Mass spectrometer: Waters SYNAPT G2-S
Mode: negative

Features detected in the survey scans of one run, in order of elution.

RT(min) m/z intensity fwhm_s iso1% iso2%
5.76 377.173 3.4e3 16 - -
5.82 155.106 7.5e3 20 - -
5.82 289.061 2.4e3 15 - -
5.90 377.210 2.7e4 13 - -
5.90 347.163 2.5e4 17 - -
5.90 473.227 1.7e4 24 - -
5.90 449.132 5.0e3 25 - -
5.90 317.118 3.8e3 28 - -
5.90 415.149 2.9e3 17 - -
5.96 283.114 3.3e4 21 - -
5.96 287.145 2.7e3 24 - -
6.04 541.251 2.8e5 13 25 5
6.04 495.211 1.0e5 13 - -
6.04 345.149 3.5e4 17 16 -
6.04 199.095 2.6e4 17 - -
6.04 609.236 1.8e4 13 26 7
6.04 387.157 1.6e4 17 24 -
6.04 365.060 6.4e3 28 - -
6.04 413.134 4.8e3 17 - -
6.04 245.136 4.8e3 12 - -
6.04 409.138 4.0e3 21 - -
6.04 385.178 4.0e3 28 - -
6.04 563.233 2.6e3 20 - -
6.04 677.220 2.3e3 17 - -
6.04 283.162 2.2e3 28 - -
6.04 461.192 2.0e3 21 - -
6.10 445.197 7.0e4 17 22 -
6.10 439.151 2.3e4 17 22 -
6.10 427.151 2.0e4 17 - -
6.10 269.171 1.5e4 17 - -
6.10 281.098 1.1e4 25 - -
6.10 183.101 8.1e3 17 - -
6.10 513.182 7.5e3 25 - -
6.10 511.241 6.0e3 17 - -
6.10 363.195 4.7e3 20 22 -
6.10 237.109 3.4e3 25 - -
6.10 361.143 3.0e3 29 - -
6.10 448.152 2.5e3 24 - -
6.10 507.135 2.4e3 17 - -
6.10 285.130 2.4e3 20 - -
